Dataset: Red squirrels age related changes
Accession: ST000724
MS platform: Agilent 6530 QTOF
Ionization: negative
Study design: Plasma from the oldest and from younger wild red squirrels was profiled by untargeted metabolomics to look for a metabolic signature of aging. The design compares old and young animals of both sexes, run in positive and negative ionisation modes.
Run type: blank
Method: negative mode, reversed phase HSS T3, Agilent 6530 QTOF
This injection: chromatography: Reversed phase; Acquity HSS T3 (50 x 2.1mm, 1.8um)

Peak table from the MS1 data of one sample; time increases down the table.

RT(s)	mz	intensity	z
1235	235.858	1.4e3	-
1235	604.325	3.5e3	1
1236	453.286	8.4e3	1
1236	443.257	5.7e3	1
1236	475.268	3.7e3	1
1236	241.180	3.2e3	-
1236	566.280	1.7e3	1
1236	465.239	1.6e3	-
1237	503.322	1.8e3	1
1237	289.123	1.7e3	-
1238	549.269	2.2e3	1
1238	293.180	1.4e3	-
1239	243.196	3.0e3	1
1239	219.847	1.5e3	-
1239	295.190	1.8e3	-
1241	459.274	4.2e3	1
1242	427.261	2.8e3	1
1243	221.946	2.5e3	-
1243	377.269	1.6e3	-
1245	625.359	6.1e3	1
1246	283.128	1.3e3	-
1246	283.131	1.6e3	-
1246	309.206	1.6e3	-
1247	288.620	4.4e3	-
1247	269.212	1.5e3	-
1248	174.956	7.5e3	-
1249	589.301	1.9e3	1
1249	134.864	1.7e3	-
1250	224.062	2.3e3	-
1250	279.868	1.7e3	-
1250	265.852	1.4e3	-
1250	604.325	2.6e3	1
1251	233.861	1.8e3	1
1251	215.869	1.7e3	-
1251	606.339	2.2e3	1
1252	225.066	1.5e3	-
1252	521.276	1.5e3	1
1252	548.233	3.3e3	1
1252	919.601	1.8e3	1
1252	574.253	1.7e3	-
1252	578.266	1.6e3	1
1252	449.495	1.6e3	-
1253	506.265	5.4e3	1
1253	315.253	4.8e3	1
1253	584.284	3.3e3	1
1253	479.303	1.9e3	1
1253	897.621	2.8e3	1
1253	285.207	2.2e3	-
1254	279.869	1.4e3	-
1254	367.197	1.5e3	-
1254	246.075	1.3e3	-
1255	163.897	2.6e3	-
1255	611.380	3.6e3	1
1256	663.359	1.5e3	1
1257	620.342	2.2e3	-
1257	134.864	1.5e3	-
1257	136.892	1.5e3	-
1257	567.316	4.8e3	1
1257	597.363	1.6e3	1
1258	431.316	5.8e3	1
1258	445.295	2.8e3	1
1258	102.955	2.5e3	-
1258	341.268	1.4e3	1
1259	301.156	1.3e3	-
1259	453.234	1.3e3	-
1259	242.944	2.0e3	-
1259	136.894	1.4e3	-
1260	606.339	2.3e3	1
1260	534.256	1.6e3	-
1261	247.083	2.0e3	2
1263	136.892	1.5e3	-
1264	134.864	1.4e3	-
1265	519.318	2.9e3	1
1266	473.278	4.4e3	1
1266	495.279	1.4e3	1
1267	293.212	5.7e3	1
1267	444.217	1.9e3	-
1267	483.297	2.2e3	1
1268	279.232	2.8e3	-
1268	468.333	1.9e3	-
1268	345.243	1.8e3	-
1269	536.321	1.5e3	-
1269	413.285	1.3e3	-
1270	110.976	2.2e3	-
1271	315.253	2.8e3	1
1271	505.338	1.5e3	1
1271	295.227	5.4e3	1
1271	625.360	2.2e3	1
1273	514.273	1.4e3	-
1273	255.631	1.3e3	-
1273	289.122	1.5e3	-
1274	317.213	3.5e3	-
1274	297.202	2.8e3	1
1274	331.189	2.7e3	1
1274	473.298	1.5e3	-
1275	269.212	4.1e3	1
1276	313.238	1.6e3	-
1277	584.357	5.4e3	1
1278	455.248	5.8e3	-
1278	351.230	4.4e3	1
